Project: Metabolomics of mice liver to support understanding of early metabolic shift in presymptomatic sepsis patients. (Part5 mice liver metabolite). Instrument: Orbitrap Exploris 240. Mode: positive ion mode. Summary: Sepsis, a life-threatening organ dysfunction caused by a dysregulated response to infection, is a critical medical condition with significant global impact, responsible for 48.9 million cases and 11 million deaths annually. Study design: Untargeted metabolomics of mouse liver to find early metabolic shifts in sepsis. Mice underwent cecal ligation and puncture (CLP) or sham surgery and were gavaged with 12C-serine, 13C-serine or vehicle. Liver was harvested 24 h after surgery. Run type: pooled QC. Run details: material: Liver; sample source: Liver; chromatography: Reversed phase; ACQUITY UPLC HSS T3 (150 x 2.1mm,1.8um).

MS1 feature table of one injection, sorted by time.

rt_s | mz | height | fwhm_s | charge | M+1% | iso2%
280 | 288.659 | 4.0e5 | 3 | - | - | -
280 | 495.256 | 3.1e5 | 2 | 1 | 29 | -
280 | 112.051 | 2.9e5 | 7 | - | - | -
280 | 196.181 | 2.7e5 | 3 | - | - | -
280 | 383.138 | 2.2e5 | 3 | - | - | -
280 | 210.112 | 1.9e5 | 7 | - | - | -
280 | 147.076 | 1.7e5 | 3 | - | - | -
280 | 373.256 | 1.5e5 | 3 | - | - | -
280 | 587.350 | 1.3e5 | 2 | 2 | 37 | -
281 | 204.134 | 1.2e6 | 3 | 1 | 9 | -
281 | 235.129 | 2.0e5 | 2 | - | - | -
281 | 391.568 | 1.2e5 | 3 | - | - | -
282 | 359.204 | 4.7e5 | 2 | - | - | -
282 | 252.123 | 1.5e5 | 10 | - | - | -
282 | 222.656 | 1.3e5 | 3 | - | - | -
282 | 124.052 | 1.1e6 | 3 | - | - | -
282 | 303.166 | 4.0e5 | 3 | - | - | -
282 | 291.648 | 3.0e5 | 3 | - | - | -
282 | 582.288 | 2.5e5 | 3 | - | - | -
282 | 325.148 | 1.9e5 | 3 | - | - | -
282 | 265.085 | 1.6e5 | 3 | - | - | -
282 | 250.144 | 1.3e5 | 8 | - | - | -
283 | 307.025 | 1.2e6 | 3 | 1 | 12 | 38
283 | 299.693 | 9.8e5 | 3 | 2 | 25 | -
283 | 260.197 | 8.1e5 | 3 | 1 | 11 | -
283 | 74.096 | 3.5e5 | 9 | - | - | -
283 | 347.028 | 3.2e5 | 2 | - | - | -
283 | 96.044 | 2.1e5 | 36 | - | - | -
283 | 222.980 | 2.0e5 | 3 | - | - | -
283 | 202.004 | 2.0e5 | 5 | - | - | -
283 | 306.166 | 1.7e5 | 3 | - | - | -
283 | 368.910 | 1.5e5 | 3 | - | - | -
283 | 240.991 | 1.5e5 | 3 | - | - | -
284 | 345.028 | 2.4e5 | 3 | - | - | -
284 | 79.042 | 1.9e5 | 3 | - | - | -
284 | 145.037 | 1.5e5 | 3 | - | - | -
284 | 344.189 | 1.3e5 | 2 | - | - | -
284 | 279.137 | 1.2e5 | 4 | - | - | -
284 | 215.139 | 8.8e5 | 4 | 1 | 13 | -
284 | 145.049 | 1.7e5 | 3 | - | - | -
285 | 251.106 | 5.3e5 | 3 | - | - | -
285 | 86.096 | 4.9e5 | 3 | - | - | -
285 | 374.240 | 1.6e5 | 3 | - | - | -
285 | 269.161 | 1.6e5 | 4 | - | - | -
286 | 119.959 | 1.5e5 | 124 | - | - | -
286 | 267.134 | 7.1e5 | 3 | - | - | -
286 | 443.801 | 5.6e5 | 3 | 2 | 47 | -
286 | 500.319 | 3.4e5 | 3 | 2 | 54 | -
286 | 380.209 | 2.8e5 | 2 | - | - | -
286 | 296.203 | 2.4e5 | 3 | - | - | -
286 | 265.182 | 2.2e5 | 3 | - | - | -
286 | 318.166 | 1.3e5 | 3 | - | - | -
286 | 324.195 | 1.2e5 | 2 | - | - | -
287 | 300.084 | 5.8e5 | 3 | - | - | -
287 | 377.197 | 5.1e5 | 3 | - | - | -
287 | 286.187 | 2.5e5 | 3 | - | - | -
287 | 211.033 | 2.2e5 | 3 | - | - | -
287 | 202.107 | 2.1e5 | 3 | - | - | -
287 | 166.072 | 2.1e5 | 3 | - | - | -
287 | 159.065 | 1.4e5 | 4 | - | - | -
288 | 303.145 | 1.0e6 | 3 | 1 | 16 | -
288 | 233.113 | 8.3e5 | 3 | 1 | 9 | 3
288 | 427.230 | 2.1e5 | 3 | - | - | -
288 | 278.676 | 1.9e5 | 2 | - | - | -
288 | 339.059 | 1.3e6 | 3 | 1 | 12 | -
288 | 488.264 | 4.3e5 | 3 | 2 | 40 | -
288 | 97.028 | 2.4e5 | 3 | - | - | -
288 | 126.066 | 2.2e5 | 3 | - | - | -
288 | 167.091 | 2.1e5 | 46 | - | - | -
288 | 112.051 | 1.4e5 | 3 | - | - | -
288 | 276.156 | 1.2e5 | 3 | - | - | -
289 | 408.711 | 1.1e6 | 3 | 2 | 36 | -
289 | 72.044 | 4.3e5 | 3 | - | - | -
289 | 114.055 | 3.5e5 | 3 | - | - | -
289 | 302.182 | 2.4e5 | 3 | - | - | -
289 | 290.135 | 2.3e5 | 3 | - | - | -
289 | 407.207 | 1.8e5 | 3 | - | - | -
289 | 314.665 | 1.7e5 | 3 | 2 | 30 | -
289 | 452.770 | 1.5e5 | 2 | - | - | -
289 | 229.155 | 1.4e5 | 3 | - | - | -
289 | 337.713 | 1.2e5 | 3 | - | - | -
290 | 261.661 | 4.5e5 | 4 | 2 | 33 | -
290 | 245.161 | 4.1e5 | 3 | - | - | -
290 | 236.128 | 3.1e5 | 11 | 1 | 14 | -
290 | 264.101 | 3.0e5 | 3 | - | - | -
290 | 156.138 | 2.0e5 | 3 | - | - | -
290 | 445.277 | 1.4e5 | 3 | - | - | -
291 | 238.093 | 4.6e5 | 3 | - | - | -
291 | 215.103 | 4.0e5 | 3 | - | - | -
291 | 318.177 | 3.4e5 | 2 | - | - | -
291 | 311.124 | 2.6e5 | 3 | - | - | -
291 | 416.261 | 2.2e5 | 3 | - | - | -
291 | 260.075 | 1.5e5 | 3 | - | - | -
292 | 252.159 | 9.9e5 | 9 | 1 | 15 | -
292 | 407.251 | 4.6e5 | 4 | 2 | 43 | -
292 | 222.656 | 2.0e5 | 2 | - | - | -
292 | 359.265 | 1.6e5 | 3 | - | - | -
293 | 205.118 | 6.3e5 | 3 | - | - | -
293 | 345.213 | 2.2e5 | 3 | - | - | -
293 | 347.192 | 1.4e5 | 3 | - | - | -
293 | 358.712 | 2.6e5 | 2 | - | - | -
294 | 271.065 | 1.3e6 | 3 | - | - | -
294 | 217.057 | 7.3e5 | 3 | - | - | -
294 | 174.051 | 5.2e5 | 3 | - | - | -
294 | 254.038 | 4.7e5 | 3 | - | - | -
294 | 345.225 | 3.1e5 | 2 | 1 | 16 | -
294 | 287.039 | 2.8e5 | 2 | - | - | -
294 | 196.097 | 1.2e5 | 3 | - | - | -
295 | 164.057 | 7.9e5 | 4 | - | - | -
295 | 359.240 | 3.3e5 | 3 | - | - | -
295 | 451.738 | 3.0e5 | 2 | - | - | -
295 | 457.277 | 1.4e5 | 3 | - | - | -
295 | 186.039 | 1.4e5 | 3 | - | - | -
295 | 217.118 | 1.3e5 | 3 | - | - | -
295 | 251.064 | 4.5e5 | 2 | - | - | -
295 | 165.041 | 3.7e5 | 3 | - | - | -
295 | 113.035 | 2.8e5 | 3 | - | - | -
295 | 285.580 | 2.6e5 | 3 | - | - | -
295 | 389.239 | 1.2e5 | 3 | - | - | -
296 | 154.050 | 1.4e6 | 3 | - | - | -
296 | 260.197 | 1.0e6 | 3 | 1 | 13 | -
296 | 175.048 | 7.7e5 | 3 | - | - | -
296 | 168.065 | 3.9e5 | 3 | - | - | -
296 | 166.050 | 1.9e5 | 3 | - | - | -
296 | 117.055 | 1.4e5 | 16 | - | - | -
297 | 132.958 | 8.1e5 | 37 | - | - | -
297 | 253.118 | 7.8e5 | 3 | 1 | 12 | -
297 | 238.144 | 2.8e5 | 15 | - | - | -
297 | 291.672 | 2.6e5 | 3 | 2 | 31 | -
297 | 430.241 | 2.5e5 | 3 | - | - | -
297 | 270.156 | 2.1e5 | 2 | - | - | -
297 | 311.665 | 1.8e5 | 3 | - | - | -
297 | 359.265 | 1.6e5 | 3 | - | - | -
297 | 383.704 | 1.4e5 | 4 | - | - | -
297 | 262.165 | 1.2e5 | 3 | - | - | -
298 | 320.170 | 4.4e5 | 4 | 1 | 19 | -
298 | 112.051 | 1.6e5 | 4 | - | - | -
298 | 389.203 | 1.2e5 | 3 | - | - | -
298 | 176.092 | 3.2e5 | 3 | - | - | -
298 | 231.134 | 1.9e5 | 2 | - | - | -
299 | 667.358 | 7.6e5 | 4 | 2 | 65 | -
299 | 482.236 | 6.9e5 | 3 | 1 | 23 | -
299 | 463.214 | 2.6e5 | 3 | 3 | 74 | -
299 | 131.070 | 1.6e5 | 4 | - | - | -
300 | 239.103 | 1.1e6 | 3 | 1 | 13 | -
300 | 478.108 | 4.0e5 | 3 | - | - | -
300 | 385.129 | 3.9e5 | 3 | - | - | -
300 | 244.129 | 2.4e5 | 4 | - | - | -
300 | 154.086 | 1.4e5 | 3 | - | - | -
300 | 136.076 | 1.4e5 | 3 | - | - | -
300 | 260.160 | 1.2e5 | 3 | - | - | -
300 | 86.096 | 1.3e6 | 3 | - | - | -
300 | 139.050 | 1.2e6 | 3 | - | - | -
300 | 161.032 | 4.4e5 | 3 | - | - | -
300 | 140.034 | 3.6e5 | 3 | - | - | -
300 | 291.119 | 1.9e5 | 3 | - | - | -
300 | 122.024 | 1.6e5 | 3 | - | - | -
300 | 225.121 | 1.5e5 | 3 | - | - | -
300 | 246.206 | 1.4e5 | 3 | - | - | -
300 | 273.108 | 1.4e5 | 3 | - | - | -
301 | 268.104 | 1.0e6 | 3 | 1 | 12 | -
301 | 453.123 | 6.6e5 | 2 | - | - | -
301 | 69.045 | 4.4e5 | 14 | - | - | -
301 | 263.124 | 2.2e5 | 3 | - | - | -
302 | 253.505 | 9.0e5 | 3 | 3 | 37 | -
302 | 80.049 | 7.1e5 | 122 | - | - | -
302 | 436.272 | 3.8e5 | 3 | - | - | -
302 | 400.261 | 2.1e5 | 2 | - | - | -
302 | 406.713 | 1.7e5 | 3 | 2 | 39 | -
302 | 437.250 | 1.4e5 | 3 | - | - | -
302 | 340.198 | 1.3e5 | 3 | - | - | -
302 | 359.240 | 5.9e5 | 3 | - | - | -
302 | 515.192 | 5.4e5 | 2 | - | - | -
302 | 276.144 | 4.8e5 | 3 | - | - | -
302 | 471.220 | 4.4e5 | 2 | - | - | -
302 | 446.272 | 4.2e5 | 3 | - | - | -
302 | 387.271 | 4.2e5 | 3 | - | - | -
302 | 514.295 | 3.3e5 | 2 | - | - | -
302 | 374.720 | 2.4e5 | 3 | - | - | -
302 | 317.182 | 1.6e5 | 3 | - | - | -
302 | 257.113 | 1.5e5 | 3 | - | - | -
303 | 575.125 | 1.1e6 | 3 | - | - | -
303 | 153.066 | 1.0e6 | 3 | 1 | 9 | -
303 | 138.043 | 5.6e5 | 3 | - | - | -
303 | 369.013 | 4.6e5 | 3 | - | - | -
303 | 599.090 | 4.2e5 | 3 | 1 | 29 | 42
303 | 444.229 | 3.9e5 | 3 | - | - | -
303 | 459.268 | 3.2e5 | 3 | - | - | -
303 | 313.125 | 2.6e5 | 3 | - | - | -
303 | 365.219 | 1.9e5 | 3 | - | - | -
303 | 140.056 | 1.7e5 | 3 | - | - | -
303 | 365.149 | 1.5e5 | 3 | - | - | -
303 | 457.154 | 1.3e5 | 3 | - | - | -
304 | 310.176 | 1.2e6 | 8 | 1 | 13 | 2
304 | 274.176 | 6.5e5 | 4 | 1 | 11 | -
304 | 258.145 | 2.3e5 | 4 | - | - | -
304 | 409.219 | 2.2e5 | 3 | - | - | -
304 | 388.256 | 1.4e5 | 4 | - | - | -
304 | 129.055 | 1.4e5 | 3 | - | - | -
304 | 417.246 | 3.8e5 | 4 | - | - | -
304 | 217.118 | 3.2e5 | 3 | - | - | -
304 | 542.623 | 2.5e5 | 3 | 3 | 86 | -
304 | 442.769 | 2.1e5 | 3 | 2 | 60 | -
304 | 288.144 | 1.6e5 | 3 | - | - | -
304 | 375.235 | 1.6e5 | 3 | - | - | -
305 | 345.224 | 2.8e5 | 3 | - | - | -
305 | 201.123 | 2.4e5 | 5 | - | - | -
305 | 430.223 | 2.1e5 | 3 | - | - | -
305 | 316.187 | 2.0e5 | 3 | - | - | -
305 | 199.144 | 1.7e5 | 3 | - | - | -
305 | 479.256 | 1.2e5 | 2 | - | - | -
305 | 307.122 | 1.2e5 | 2 | - | - | -
306 | 223.118 | 1.1e6 | 23 | 1 | 10 | -
306 | 627.175 | 9.8e5 | 3 | 1 | 27 | 20
306 | 245.100 | 4.7e5 | 15 | 1 | 9 | -
306 | 681.094 | 1.4e5 | 3 | - | - | -
306 | 222.079 | 9.3e5 | 3 | - | - | -
306 | 269.113 | 3.0e5 | 4 | - | - | -
306 | 205.053 | 2.5e5 | 3 | - | - | -
306 | 359.265 | 2.1e5 | 4 | - | - | -
306 | 374.240 | 1.7e5 | 3 | - | - | -
306 | 347.193 | 1.2e5 | 3 | - | - | -
307 | 189.123 | 1.1e6 | 3 | - | - | -
307 | 326.182 | 7.6e5 | 3 | 1 | 13 | -
307 | 284.099 | 6.5e5 | 3 | 1 | 10 | -
307 | 152.057 | 6.1e5 | 3 | - | - | -
307 | 331.198 | 3.8e5 | 3 | - | - | -
307 | 490.599 | 3.5e5 | 3 | 3 | 64 | -
307 | 331.234 | 2.2e5 | 3 | - | - | -
307 | 306.081 | 1.6e5 | 3 | - | - | -
308 | 508.288 | 1.2e6 | 3 | 1 | 25 | -
308 | 401.214 | 4.2e5 | 3 | - | - | -
308 | 254.647 | 2.9e5 | 3 | - | - | -
308 | 284.124 | 2.3e5 | 3 | - | - | -
308 | 302.135 | 2.3e5 | 3 | - | - | -
308 | 332.182 | 2.2e5 | 3 | - | - | -
308 | 144.066 | 2.1e5 | 4 | - | - | -
308 | 225.121 | 2.0e5 | 3 | - | - | -
308 | 342.127 | 1.4e5 | 3 | - | - | -
308 | 207.080 | 1.4e5 | 6 | - | - | -
308 | 204.087 | 1.2e5 | 3 | - | - | -
308 | 221.642 | 7.5e5 | 3 | 2 | 21 | -
308 | 430.230 | 2.5e5 | 3 | - | - | -
308 | 347.229 | 2.3e5 | 3 | - | - | -
308 | 363.170 | 2.3e5 | 3 | - | - | -
308 | 442.277 | 1.7e5 | 3 | - | - | -
308 | 320.170 | 1.6e5 | 4 | - | - | -
308 | 348.070 | 1.4e5 | 3 | - | - | -
308 | 187.144 | 1.2e5 | 3 | - | - | -
309 | 89.060 | 6.5e5 | 4 | 1 | 5 | -
309 | 280.129 | 4.7e5 | 3 | - | - | -
309 | 246.145 | 3.7e5 | 3 | - | - | -
309 | 296.124 | 2.9e5 | 2 | 1 | 11 | -
309 | 241.118 | 2.7e5 | 2 | - | - | -
309 | 332.170 | 2.1e5 | 3 | - | - | -
309 | 258.145 | 2.0e5 | 3 | - | - | -
309 | 173.078 | 1.9e5 | 3 | - | - | -
309 | 409.220 | 1.6e5 | 3 | - | - | -
309 | 588.310 | 1.6e5 | 3 | - | - | -
309 | 387.271 | 1.6e5 | 3 | - | - | -
309 | 133.086 | 1.4e5 | 4 | - | - | -
309 | 168.123 | 1.2e5 | 9 | - | - | -
310 | 69.045 | 4.6e5 | 18 | - | - | -
310 | 346.091 | 2.4e5 | 3 | - | - | -
310 | 265.182 | 2.1e5 | 3 | - | - | -
310 | 318.166 | 1.9e5 | 3 | - | - | -
311 | 292.169 | 6.4e5 | 3 | - | - | -
311 | 330.201 | 2.4e5 | 3 | - | - | -
311 | 293.113 | 2.1e5 | 5 | - | - | -
311 | 264.873 | 1.7e5 | 27 | - | - | -
311 | 275.075 | 1.1e6 | 3 | 1 | 12 | -
311 | 166.050 | 7.4e5 | 3 | - | - | -
311 | 253.118 | 7.1e5 | 3 | 1 | 12 | -
311 | 499.288 | 5.0e5 | 3 | 1 | 24 | -
311 | 243.183 | 4.3e5 | 3 | - | - | -
311 | 90.055 | 3.7e5 | 3 | - | - | -
311 | 271.093 | 3.2e5 | 3 | - | - | -
311 | 291.049 | 2.8e5 | 3 | - | - | -
311 | 236.128 | 2.7e5 | 10 | 1 | 15 | -
311 | 114.055 | 2.2e5 | 3 | - | - | -
311 | 159.028 | 2.0e5 | 3 | - | - | -
311 | 345.213 | 1.9e5 | 2 | - | - | -
311 | 215.660 | 1.8e5 | 4 | - | - | -
311 | 253.093 | 1.6e5 | 3 | - | - | -
311 | 203.103 | 1.6e5 | 3 | - | - | -
311 | 430.277 | 1.4e5 | 3 | - | - | -
311 | 371.685 | 1.4e5 | 3 | - | - | -
312 | 595.783 | 4.3e5 | 3 | 2 | 52 | -
312 | 334.690 | 4.1e5 | 3 | 2 | 34 | -
312 | 99.044 | 2.8e5 | 3 | - | - | -
312 | 485.359 | 1.8e5 | 3 | - | - | -
312 | 263.889 | 1.2e5 | 26 | - | - | -
313 | 359.240 | 1.4e6 | 3 | 1 | 16 | 7
313 | 400.201 | 8.5e5 | 3 | 2 | 41 | -
313 | 535.218 | 4.9e5 | 3 | 1 | 21 | -
313 | 452.617 | 2.5e5 | 3 | 3 | 59 | -
313 | 387.271 | 2.3e5 | 3 | - | - | -
313 | 388.219 | 2.1e5 | 3 | - | - | -
313 | 301.703 | 1.6e5 | 3 | - | - | -
313 | 539.941 | 1.4e5 | 5 | 3 | 98 | -
313 | 308.158 | 1.3e5 | 3 | - | - | -
313 | 556.309 | 9.9e5 | 3 | 1 | 33 | -
313 | 244.191 | 4.1e5 | 3 | - | - | -
313 | 411.690 | 1.3e5 | 3 | - | - | -
314 | 310.140 | 1.3e6 | 3 | 1 | 15 | -
314 | 208.133 | 1.1e6 | 5 | 1 | 12 | -
314 | 392.264 | 3.5e5 | 3 | 2 | 39 | -
314 | 331.234 | 2.6e5 | 3 | - | - | -
314 | 292.129 | 1.9e5 | 3 | - | - | -
314 | 644.300 | 1.6e5 | 3 | - | - | -
315 | 72.081 | 1.1e6 | 3 | - | - | -
315 | 211.105 | 7.6e5 | 3 | - | - | -
315 | 510.770 | 1.8e5 | 3 | 2 | 66 | -
315 | 289.048 | 1.3e5 | 3 | - | - | -
315 | 823.922 | 1.0e6 | 3 | 2 | 76 | -
315 | 152.057 | 6.7e5 | 3 | - | - | -
315 | 567.590 | 2.6e5 | 3 | 3 | 78 | -
315 | 288.144 | 2.6e5 | 3 | 1 | 14 | -
315 | 239.648 | 2.1e5 | 3 | - | - | -
315 | 556.944 | 1.9e5 | 3 | 3 | 79 | -
315 | 544.320 | 1.7e5 | 3 | - | - | -
315 | 548.804 | 1.7e5 | 3 | 2 | 50 | -
315 | 268.104 | 1.6e5 | 3 | - | - | -
315 | 272.190 | 1.5e5 | 3 | - | - | -
316 | 219.134 | 1.2e6 | 3 | - | - | -
316 | 260.161 | 5.0e5 | 3 | - | - | -
316 | 283.129 | 3.4e5 | 3 | - | - | -
316 | 415.719 | 2.5e5 | 2 | - | - | -
316 | 553.298 | 2.4e5 | 3 | - | - | -
316 | 282.142 | 2.3e5 | 3 | - | - | -
316 | 171.113 | 2.1e5 | 3 | - | - | -
316 | 120.066 | 1.8e5 | 3 | - | - | -
317 | 282.114 | 1.3e6 | 3 | 2 | 27 | -
317 | 563.222 | 5.3e5 | 4 | 1 | 31 | 11
317 | 165.031 | 2.8e5 | 7 | - | - | -
317 | 432.257 | 2.5e5 | 3 | - | - | -
317 | 283.176 | 1.9e5 | 3 | - | - | -
317 | 260.197 | 5.4e5 | 3 | - | - | -
317 | 413.138 | 3.4e5 | 3 | - | - | -
317 | 551.312 | 2.1e5 | 3 | 2 | 62 | -
317 | 462.220 | 2.0e5 | 3 | - | - | -
318 | 867.438 | 4.3e5 | 3 | 2 | 71 | -
318 | 346.197 | 4.3e5 | 3 | - | - | -
318 | 392.203 | 4.2e5 | 3 | 3 | 64 | -
318 | 596.600 | 2.5e5 | 3 | 3 | 59 | -
318 | 333.192 | 2.2e5 | 3 | - | - | -
318 | 120.081 | 2.1e5 | 3 | - | - | -
318 | 240.102 | 2.0e5 | 3 | - | - | -
318 | 431.225 | 1.4e5 | 3 | - | - | -
319 | 132.102 | 5.8e5 | 3 | - | - | -
319 | 245.150 | 5.4e5 | 3 | 2 | 23 | -
319 | 488.283 | 4.2e5 | 3 | 1 | 39 | -
319 | 239.137 | 3.4e5 | 3 | - | - | -
319 | 533.235 | 3.1e5 | 3 | - | - | -
319 | 387.271 | 2.3e5 | 3 | - | - | -
319 | 229.663 | 1.9e5 | 5 | - | - | -
319 | 557.968 | 1.6e5 | 3 | - | - | -
319 | 544.345 | 1.5e5 | 3 | - | - | -
319 | 320.175 | 6.1e5 | 3 | - | - | -
319 | 402.246 | 4.4e5 | 3 | 1 | 17 | -
319 | 554.289 | 2.3e5 | 2 | 3 | 63 | -
320 | 118.086 | 1.0e6 | 103 | - | - | -
320 | 192.138 | 9.5e5 | 5 | 1 | 11 | -
320 | 193.131 | 6.7e5 | 3 | - | - | -
320 | 133.050 | 5.9e5 | 3 | - | - | -
320 | 302.196 | 3.4e5 | 3 | - | - | -
320 | 277.164 | 3.3e5 | 3 | - | - | -
320 | 480.282 | 3.3e5 | 3 | - | - | -
320 | 385.256 | 2.9e5 | 3 | - | - | -
320 | 154.025 | 2.8e5 | 3 | - | - | -
320 | 430.277 | 2.5e5 | 3 | - | - | -
320 | 154.038 | 2.4e5 | 3 | - | - | -
320 | 468.253 | 2.2e5 | 3 | - | - | -
320 | 385.008 | 1.9e5 | 3 | - | - | -
320 | 262.165 | 1.4e5 | 5 | - | - | -
320 | 329.120 | 1.3e5 | 3 | - | - | -
321 | 323.039 | 1.1e6 | 3 | 1 | 11 | 6
321 | 297.108 | 3.9e5 | 3 | - | - | -
321 | 136.014 | 3.2e5 | 3 | - | - | -
321 | 637.355 | 2.9e5 | 3 | 2 | 83 | -
321 | 346.091 | 2.6e5 | 3 | - | - | -
321 | 300.701 | 2.5e5 | 3 | - | - | -
321 | 311.124 | 2.4e5 | 3 | - | - | -
321 | 293.113 | 1.9e5 | 3 | - | - | -
321 | 115.039 | 1.5e5 | 3 | - | - | -
321 | 417.198 | 1.3e5 | 3 | - | - | -
321 | 445.195 | 1.3e5 | 3 | - | - | -
321 | 363.753 | 8.9e5 | 3 | 2 | 37 | -
321 | 201.123 | 5.3e5 | 3 | - | - | -
321 | 279.134 | 5.3e5 | 3 | - | - | -
321 | 235.658 | 4.1e5 | 3 | - | - | -
321 | 723.415 | 2.0e5 | 2 | - | - | -
321 | 331.204 | 2.0e5 | 3 | 2 | 28 | -
321 | 432.224 | 1.9e5 | 3 | - | - | -
321 | 425.238 | 1.8e5 | 4 | - | - | -
321 | 583.299 | 1.4e5 | 3 | - | - | -
321 | 316.126 | 1.2e5 | 3 | - | - | -
322 | 352.198 | 1.1e6 | 3 | 1 | 18 | -
322 | 441.251 | 9.5e5 | 3 | 2 | 47 | -
322 | 389.170 | 2.8e5 | 3 | 2 | 35 | -
